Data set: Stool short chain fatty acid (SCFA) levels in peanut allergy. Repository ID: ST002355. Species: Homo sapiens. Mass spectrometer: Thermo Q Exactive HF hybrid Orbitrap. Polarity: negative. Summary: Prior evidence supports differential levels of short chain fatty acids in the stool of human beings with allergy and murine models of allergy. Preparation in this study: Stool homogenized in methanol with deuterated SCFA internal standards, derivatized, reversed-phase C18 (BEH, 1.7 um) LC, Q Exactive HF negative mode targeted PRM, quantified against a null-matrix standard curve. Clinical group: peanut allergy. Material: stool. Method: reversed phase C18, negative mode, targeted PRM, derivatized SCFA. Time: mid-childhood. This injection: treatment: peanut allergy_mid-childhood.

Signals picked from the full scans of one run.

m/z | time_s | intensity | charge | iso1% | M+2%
301.9179 | 245 | 2.9e4 | - | - | -
211.9138 | 245 | 2.6e4 | - | - | -
179.9018 | 245 | 2.6e4 | - | - | -
244.9001 | 245 | 2.2e4 | - | - | -
379.8389 | 245 | 2.1e4 | - | - | -
325.9061 | 245 | 2.1e4 | - | - | -
334.8695 | 245 | 1.9e4 | - | - | -
311.8331 | 245 | 1.8e4 | - | - | -
345.8936 | 245 | 1.6e4 | - | - | -
388.8583 | 245 | 1.4e4 | - | - | -
319.8092 | 245 | 1.4e4 | - | - | -
199.8894 | 245 | 1.3e4 | - | - | -
279.9016 | 245 | 1.2e4 | - | - | -
216.8683 | 245 | 1.2e4 | - | - | -
191.8669 | 245 | 1.1e4 | - | - | -
282.9532 | 245 | 1.1e4 | - | - | -
288.9143 | 245 | 9.7e3 | - | - | -
277.9062 | 246 | 3.1e4 | - | - | -
392.8695 | 246 | 2.8e4 | - | - | -
225.9150 | 246 | 2.7e4 | - | - | -
299.8275 | 246 | 2.6e4 | - | - | -
264.9090 | 246 | 2.5e4 | - | - | -
184.8963 | 246 | 2.5e4 | - | - | -
169.8326 | 246 | 2.1e4 | - | - | -
266.8820 | 246 | 2.1e4 | - | - | -
458.8614 | 246 | 2.1e4 | - | - | -
306.8587 | 246 | 1.9e4 | - | - | -
357.8570 | 246 | 1.8e4 | - | - | -
186.8918 | 246 | 1.8e4 | - | - | -
150.9333 | 246 | 1.7e4 | - | - | -
164.8965 | 246 | 1.7e4 | - | - | -
430.8619 | 246 | 1.7e4 | - | - | -
207.9841 | 246 | 1.5e4 | - | - | -
387.8336 | 246 | 1.5e4 | - | - | -
447.8265 | 246 | 1.4e4 | - | - | -
249.9342 | 246 | 1.3e4 | - | - | -
184.8888 | 246 | 1.1e4 | - | - | -
249.9417 | 246 | 1.1e4 | - | - | -
198.8845 | 246 | 3.0e4 | - | - | -
392.8459 | 246 | 2.8e4 | - | - | -
266.8725 | 246 | 2.4e4 | - | - | -
268.8681 | 246 | 1.9e4 | - | - | -
213.8868 | 246 | 1.8e4 | - | - | -
231.8707 | 246 | 1.4e4 | - | - | -
195.0597 | 246 | 1.2e4 | - | - | -
423.8489 | 246 | 1.1e4 | - | - | -
239.1281 | 246 | 1.1e4 | - | - | -
237.8971 | 246 | 3.0e4 | - | - | -
181.9310 | 246 | 1.9e4 | - | - | -
254.8798 | 246 | 1.7e4 | - | - | -
346.8670 | 246 | 1.7e4 | - | - | -
271.9242 | 246 | 1.7e4 | - | - | -
189.9202 | 246 | 1.6e4 | - | - | -
334.8604 | 246 | 1.5e4 | - | - | -
274.8586 | 246 | 1.5e4 | - | - | -
369.8604 | 246 | 1.4e4 | - | - | -
247.8897 | 246 | 1.4e4 | - | - | -
281.8544 | 246 | 1.2e4 | - | - | -
424.8179 | 246 | 3.0e4 | - | - | -
410.8120 | 246 | 2.5e4 | - | - | -
333.8771 | 246 | 1.3e4 | - | - | -
344.8216 | 246 | 1.2e4 | - | - | -
171.0265 | 246 | 1.1e4 | - | - | -
152.9243 | 247 | 2.0e4 | - | - | -
172.8702 | 247 | 1.8e4 | - | - | -
426.8066 | 247 | 1.8e4 | - | - | -
155.8645 | 247 | 1.6e4 | - | - | -
171.9400 | 247 | 1.4e4 | - | - | -
326.8792 | 247 | 1.3e4 | - | - | -
159.8927 | 247 | 2.3e4 | - | - | -
386.8622 | 247 | 2.0e4 | - | - | -
200.1284 | 247 | 1.4e4 | - | - | -
319.8888 | 247 | 1.2e4 | - | - | -
214.1442 | 247 | 1.1e4 | - | - | -
259.8158 | 247 | 3.1e4 | - | - | -
337.8886 | 247 | 2.3e4 | - | - | -
366.8693 | 247 | 2.1e4 | - | - | -
301.8235 | 247 | 1.4e4 | - | - | -
239.8964 | 247 | 1.4e4 | - | - | -
308.8897 | 247 | 1.1e4 | - | - | -
240.8583 | 247 | 1.1e4 | - | - | -
168.8352 | 247 | 1.1e4 | - | - | -
307.8901 | 248 | 2.6e4 | - | - | -
327.9736 | 248 | 2.3e4 | - | - | -
420.8591 | 248 | 1.9e4 | - | - | -
369.9053 | 248 | 1.6e4 | - | - | -
484.8339 | 248 | 1.1e4 | - | - | -
393.8491 | 248 | 1.0e4 | - | - | -
190.8875 | 248 | 2.2e4 | - | - | -
163.9403 | 248 | 1.7e4 | - | - | -
288.9143 | 248 | 1.6e4 | - | - | -
492.8052 | 248 | 1.4e4 | - | - | -
216.8886 | 248 | 1.2e4 | - | - | -
199.9205 | 248 | 1.1e4 | - | - | -
213.8964 | 248 | 1.0e4 | - | - | -
352.8719 | 248 | 2.4e4 | - | - | -
160.8916 | 248 | 2.3e4 | - | - | -
223.9016 | 248 | 2.2e4 | - | - | -
299.8504 | 248 | 2.1e4 | - | - | -
269.9058 | 248 | 1.6e4 | - | - | -
255.8609 | 248 | 1.2e4 | - | - | -
188.8651 | 249 | 1.6e4 | - | - | -
195.9062 | 249 | 1.6e4 | - | - | -
201.8013 | 249 | 1.3e4 | - | - | -
168.9468 | 249 | 1.2e4 | - | - | -
423.8427 | 249 | 1.1e4 | - | - | -
360.8573 | 249 | 9.3e3 | - | - | -
265.9103 | 249 | 2.1e4 | - | - | -
437.8480 | 249 | 1.7e4 | - | - | -
265.9274 | 249 | 1.7e4 | - | - | -
208.8364 | 249 | 1.5e4 | - | - | -
299.9905 | 249 | 2.2e4 | - | - | -
286.9077 | 249 | 1.9e4 | - | - | -
264.9282 | 249 | 1.5e4 | - | - | -
282.8796 | 249 | 1.5e4 | - | - | -
317.8917 | 249 | 1.3e4 | - | - | -
325.8619 | 249 | 2.3e4 | - | - | -
464.8781 | 249 | 1.8e4 | - | - | -
403.8780 | 249 | 1.7e4 | - | - | -
433.8363 | 249 | 1.4e4 | - | - | -
384.8934 | 249 | 1.1e4 | - | - | -
233.8598 | 249 | 9.7e3 | - | - | -
283.9131 | 250 | 2.7e4 | - | - | -
231.8627 | 250 | 2.6e4 | - | - | -
399.9194 | 250 | 2.3e4 | - | - | -
383.8510 | 250 | 2.3e4 | - | - | -
211.8301 | 250 | 2.2e4 | - | - | -
204.8921 | 250 | 2.0e4 | - | - | -
321.9422 | 250 | 1.8e4 | - | - | -
359.8617 | 250 | 1.5e4 | - | - | -
273.9231 | 250 | 1.5e4 | - | - | -
181.0156 | 250 | 1.1e4 | - | - | -
346.8014 | 250 | 1.0e4 | - | - | -
237.8969 | 250 | 2.3e4 | - | - | -
388.8909 | 250 | 2.2e4 | - | - | -
235.9905 | 250 | 1.8e4 | - | - | -
345.8638 | 250 | 1.7e4 | - | - | -
242.8743 | 250 | 1.4e4 | - | - | -
209.9346 | 250 | 2.8e4 | - | - | -
227.9662 | 250 | 1.0e4 | - | - | -
167.8356 | 250 | 2.5e4 | - | - | -
351.9007 | 250 | 1.7e4 | - | - | -
185.0058 | 250 | 1.1e4 | - | - | -
179.8410 | 251 | 2.8e4 | - | - | -
267.8866 | 251 | 2.2e4 | - | - | -
235.8610 | 251 | 1.8e4 | - | - | -
284.9243 | 251 | 9.9e3 | - | - | -
377.8570 | 251 | 1.6e4 | - | - | -
247.8843 | 251 | 1.4e4 | - | - | -
284.9157 | 251 | 1.1e4 | - | - | -
340.8768 | 251 | 9.0e3 | - | - | -
291.8742 | 251 | 2.3e4 | - | - | -
291.8648 | 251 | 2.1e4 | - | - | -
161.8488 | 251 | 1.4e4 | - | - | -
196.9455 | 251 | 1.4e4 | - | - | -
344.8215 | 251 | 1.2e4 | - | - | -
174.9138 | 252 | 1.7e4 | - | - | -
417.9248 | 252 | 1.2e4 | - | - | -
341.9052 | 252 | 1.1e4 | - | - | -
411.8932 | 253 | 2.0e4 | - | - | -
237.8969 | 253 | 1.7e4 | - | - | -
166.9422 | 253 | 1.5e4 | - | - | -
214.1442 | 253 | 9.7e3 | - | - | -
187.0967 | 253 | 9.3e3 | - | - | -
200.8894 | 253 | 8.9e3 | - | - | -
427.8580 | 253 | 3.1e4 | - | - | -
239.1283 | 253 | 8.8e3 | - | - | -
365.8884 | 254 | 2.6e4 | - | - | -
359.8522 | 254 | 1.4e4 | - | - | -
355.8547 | 254 | 1.4e4 | - | - | -
231.8707 | 254 | 1.1e4 | - | - | -
286.9117 | 254 | 1.0e4 | - | - | -
239.8962 | 254 | 1.6e4 | - | - | -
427.8490 | 254 | 1.3e4 | - | - | -
207.9838 | 254 | 1.2e4 | - | - | -
171.8309 | 254 | 1.2e4 | - | - | -
323.9001 | 254 | 1.6e4 | - | - | -
298.9431 | 254 | 1.6e4 | - | - | -
282.9493 | 254 | 1.6e4 | - | - | -
169.9064 | 254 | 1.1e4 | - | - | -
384.8933 | 254 | 1.1e4 | - | - | -
216.8696 | 254 | 9.7e3 | - | - | -
299.8408 | 254 | 1.7e4 | - | - | -
180.9290 | 254 | 1.3e4 | - | - | -
321.9033 | 255 | 2.8e4 | - | - | -
287.9056 | 255 | 1.8e4 | - | - | -
238.8893 | 255 | 1.7e4 | - | - | -
356.9236 | 255 | 1.2e4 | - | - | -
373.9047 | 255 | 1.1e4 | - | - | -
268.9204 | 255 | 1.1e4 | - | - | -
268.8680 | 255 | 9.5e3 | - | - | -
371.8495 | 255 | 8.7e3 | - | - | -
249.9342 | 255 | 1.9e4 | - | - | -
310.8869 | 255 | 1.1e4 | - | - | -
240.9241 | 255 | 1.1e4 | - | - | -
204.9661 | 255 | 8.5e3 | - | - | -
279.9543 | 255 | 1.7e4 | - | - | -
237.8967 | 255 | 1.3e4 | - | - | -
451.8383 | 255 | 1.1e4 | - | - | -
267.9234 | 255 | 9.4e3 | - | - | -
233.9462 | 256 | 2.9e4 | - | - | -
159.9641 | 256 | 1.9e4 | - | - | -
411.8543 | 256 | 1.8e4 | - | - | -
345.9013 | 256 | 1.5e4 | - | - | -
341.9052 | 256 | 1.4e4 | - | - | -
196.9444 | 256 | 1.3e4 | - | - | -
259.9090 | 256 | 1.2e4 | - | - | -
237.8875 | 256 | 1.1e4 | - | - | -
258.8917 | 256 | 1.0e4 | - | - | -
295.8814 | 256 | 1.8e4 | - | - | -
221.8418 | 256 | 1.4e4 | - | - | -
251.8631 | 256 | 1.3e4 | - | - | -
243.9556 | 256 | 1.0e4 | - | - | -
272.8985 | 256 | 1.0e4 | - | - | -
319.8887 | 256 | 9.2e3 | - | - | -
191.9304 | 256 | 8.4e3 | - | - | -
231.8532 | 256 | 1.7e4 | - | - | -
284.8859 | 256 | 1.6e4 | - | - | -
360.8574 | 256 | 1.2e4 | - | - | -
376.9034 | 256 | 1.0e4 | - | - | -
161.8487 | 256 | 8.7e3 | - | - | -
249.9045 | 257 | 2.0e4 | - | - | -
196.9433 | 257 | 1.5e4 | - | - | -
242.8869 | 257 | 1.5e4 | - | - | -
287.9157 | 257 | 1.2e4 | - | - | -
390.9012 | 257 | 1.1e4 | - | - | -
290.9029 | 257 | 2.2e4 | - | - | -
226.8995 | 257 | 1.3e4 | - | - | -
254.8796 | 257 | 9.5e3 | - | - | -
176.8996 | 257 | 1.3e4 | - | - | -
393.8492 | 257 | 1.0e4 | - | - | -
345.8935 | 257 | 1.0e4 | - | - | -
411.8808 | 257 | 7.7e3 | - | - | -
216.9087 | 257 | 1.4e4 | - | - | -
433.8362 | 257 | 1.4e4 | - | - | -
204.9559 | 257 | 1.2e4 | - | - | -
355.8932 | 257 | 1.1e4 | - | - | -
308.9116 | 257 | 9.7e3 | - | - | -
187.0603 | 257 | 8.4e3 | - | - | -
154.9454 | 258 | 1.4e4 | - | - | -
186.1126 | 258 | 1.2e4 | - | - | -
202.9602 | 258 | 9.4e3 | - | - | -
185.0810 | 258 | 1.3e4 | - | - | -
159.0845 | 258 | 1.1e4 | - | - | -
159.1015 | 258 | 1.0e4 | - | - | -
250.9152 | 258 | 8.4e3 | - | - | -
224.8824 | 258 | 1.9e4 | - | - | -
300.9188 | 258 | 9.0e3 | - | - | -
314.8735 | 258 | 8.8e3 | - | - | -
199.9205 | 258 | 7.0e3 | - | - | -
216.8981 | 259 | 2.2e4 | - | - | -
200.9397 | 259 | 1.4e4 | - | - | -
272.8800 | 259 | 1.4e4 | - | - | -
215.0918 | 259 | 1.4e4 | - | - | -
180.9116 | 259 | 1.3e4 | - | - | -
218.9696 | 259 | 1.2e4 | - | - | -
168.9191 | 259 | 8.5e3 | - | - | -
305.9173 | 259 | 1.5e4 | - | - | -
177.9046 | 259 | 1.3e4 | - | - | -
253.8602 | 259 | 1.2e4 | - | - | -
198.0785 | 259 | 1.0e4 | - | - | -
210.9828 | 259 | 9.7e3 | - | - | -
213.8964 | 259 | 8.6e3 | - | - | -
357.8568 | 259 | 8.6e3 | - | - | -
492.8051 | 259 | 8.6e3 | - | - | -
172.8702 | 259 | 8.0e3 | - | - | -
292.8701 | 259 | 1.7e4 | - | - | -
237.8970 | 259 | 1.4e4 | - | - | -
284.9243 | 259 | 1.2e4 | - | - | -
239.1283 | 259 | 1.0e4 | - | - | -
267.9234 | 259 | 9.7e3 | - | - | -
371.8496 | 259 | 9.5e3 | - | - | -
214.1069 | 259 | 8.8e3 | - | - | -
266.9941 | 259 | 8.2e3 | - | - | -
301.9340 | 260 | 1.4e4 | - | - | -
169.0496 | 260 | 1.3e4 | - | - | -
405.8760 | 260 | 1.1e4 | - | - | -
340.8767 | 260 | 9.5e3 | - | - | -
470.8857 | 260 | 7.7e3 | - | - | -
216.8700 | 260 | 7.3e3 | - | - | -
272.8985 | 260 | 1.1e4 | - | - | -
169.9064 | 260 | 9.5e3 | - | - | -
176.8831 | 260 | 9.5e3 | - | - | -
344.8216 | 260 | 9.4e3 | - | - | -
429.8591 | 260 | 2.8e4 | - | - | -
160.9115 | 260 | 1.6e4 | - | - | -
240.1257 | 260 | 8.0e3 | - | - | -
360.8575 | 260 | 1.4e4 | - | - | -
171.0190 | 260 | 1.2e4 | - | - | -
255.8608 | 260 | 1.2e4 | - | - | -
240.9242 | 260 | 1.2e4 | - | - | -
164.8351 | 260 | 1.1e4 | - | - | -
284.9061 | 261 | 1.2e4 | - | - | -
181.0155 | 261 | 1.2e4 | - | - | -
387.8756 | 261 | 1.0e4 | - | - | -
373.9049 | 261 | 1.0e4 | - | - | -
174.9961 | 261 | 1.8e4 | - | - | -
417.9246 | 261 | 1.5e4 | - | - | -
220.9233 | 261 | 1.4e4 | - | - | -
247.8897 | 261 | 1.3e4 | - | - | -
355.8932 | 261 | 9.8e3 | - | - | -
159.0845 | 261 | 9.7e3 | - | - | -
175.0601 | 261 | 9.6e3 | - | - | -
384.8746 | 261 | 9.5e3 | - | - | -
284.0888 | 261 | 8.3e3 | - | - | -
160.9143 | 261 | 2.4e4 | - | - | -
312.0835 | 261 | 1.6e4 | - | - | -
385.8796 | 261 | 1.0e4 | - | - | -
249.9183 | 262 | 1.5e4 | - | - | -
173.0445 | 262 | 9.4e3 | - | - | -
427.1514 | 262 | 1.1e4 | - | - | -
243.9258 | 262 | 9.3e3 | - | - | -
168.9192 | 262 | 1.1e4 | - | - | -
497.2347 | 262 | 1.1e4 | - | - | -
168.8352 | 262 | 1.1e4 | - | - | -
202.9602 | 262 | 1.1e4 | - | - | -
229.9367 | 262 | 9.3e3 | - | - | -
172.8669 | 262 | 1.6e4 | - | - | -
201.8013 | 262 | 1.0e4 | - | - | -
312.8845 | 262 | 1.0e4 | - | - | -
364.1560 | 263 | 1.4e4 | - | - | -
402.8983 | 263 | 2.9e4 | - | - | -
443.8651 | 263 | 2.7e4 | - | - | -
341.0888 | 263 | 2.3e4 | - | - | -
187.9105 | 263 | 1.2e4 | - | - | -
204.9661 | 263 | 1.0e4 | - | - | -
204.9559 | 263 | 1.0e4 | - | - | -
161.8488 | 263 | 9.0e3 | - | - | -
495.8457 | 263 | 8.9e3 | - | - | -
333.8383 | 263 | 8.1e3 | - | - | -
492.8052 | 264 | 1.3e4 | - | - | -
306.8772 | 264 | 9.7e3 | - | - | -
193.9259 | 264 | 8.8e3 | - | - | -
356.9237 | 264 | 8.2e3 | - | - | -
215.9259 | 264 | 2.8e4 | - | - | -
269.0487 | 264 | 8.4e3 | - | - | -
250.9153 | 264 | 1.0e4 | - | - | -
207.8770 | 264 | 9.5e3 | - | - | -
376.9035 | 264 | 9.1e3 | - | - | -
314.8732 | 264 | 7.9e3 | - | - | -
255.0329 | 265 | 1.6e4 | - | - | -
214.8832 | 265 | 9.6e3 | - | - | -
176.8831 | 265 | 9.2e3 | - | - | -
191.9310 | 265 | 8.3e3 | - | - | -
222.9188 | 265 | 9.3e3 | - | - | -
464.8687 | 265 | 9.0e3 | - | - | -
319.8886 | 265 | 8.1e3 | - | - | -
244.1538 | 265 | 7.5e3 | - | - | -
281.8545 | 265 | 1.1e4 | - | - | -
186.9113 | 265 | 1.1e4 | - | - | -
247.8898 | 265 | 8.9e3 | - | - | -
456.8784 | 265 | 8.8e3 | - | - | -
300.9189 | 265 | 7.4e3 | - | - | -
340.8767 | 265 | 9.2e3 | - | - | -
423.8424 | 266 | 1.1e4 | - | - | -
159.0845 | 266 | 8.2e3 | - | - | -
355.8606 | 266 | 9.7e3 | - | - | -
312.8846 | 266 | 9.3e3 | - | - | -
235.8609 | 267 | 1.5e4 | - | - | -
438.8735 | 267 | 1.4e4 | - | - | -
187.8879 | 267 | 1.1e4 | - | - | -
180.0405 | 267 | 8.9e3 | - | - | -
266.8725 | 267 | 8.2e3 | - | - | -
319.9833 | 267 | 7.9e3 | - | - | -
171.0264 | 267 | 1.7e4 | - | - | -
173.0445 | 267 | 8.9e3 | - | - | -
300.9189 | 267 | 8.0e3 | - | - | -
253.8602 | 267 | 7.6e3 | - | - | -
213.8964 | 267 | 7.2e3 | - | - | -
254.9053 | 267 | 7.2e3 | - | - | -
256.8948 | 267 | 1.9e4 | - | - | -
174.9137 | 267 | 1.8e4 | - | - | -
212.8862 | 267 | 1.6e4 | - | - | -
327.8592 | 267 | 1.1e4 | - | - | -
359.8618 | 267 | 9.6e3 | - | - | -
161.8930 | 267 | 9.7e3 | - | - | -
240.8865 | 267 | 8.5e3 | - | - | -
226.8995 | 268 | 1.2e4 | - | - | -
295.1044 | 268 | 8.7e3 | - | - | -
342.9472 | 268 | 8.6e3 | - | - | -
329.8382 | 268 | 7.7e3 | - | - | -
184.8888 | 268 | 1.1e4 | - | - | -
365.8487 | 268 | 9.3e3 | - | - | -
445.8310 | 268 | 7.7e3 | - | - | -
317.9217 | 268 | 7.6e3 | - | - | -
259.0133 | 269 | 1.4e4 | - | - | -
333.9148 | 269 | 8.9e3 | - | - | -
168.9475 | 269 | 7.9e3 | - | - | -
287.9157 | 269 | 1.2e4 | - | - | -
340.8767 | 269 | 9.4e3 | - | - | -
373.9048 | 269 | 9.0e3 | - | - | -
312.9350 | 269 | 8.7e3 | - | - | -
456.8784 | 269 | 7.7e3 | - | - | -
219.9305 | 269 | 7.3e3 | - | - | -
204.9660 | 269 | 1.3e4 | - | - | -
320.0997 | 269 | 9.5e3 | - | - | -
319.8886 | 269 | 8.5e3 | - | - | -
295.9049 | 269 | 7.4e3 | - | - | -
191.9304 | 269 | 7.1e3 | - | - | -
161.0445 | 269 | 7.1e3 | - | - | -
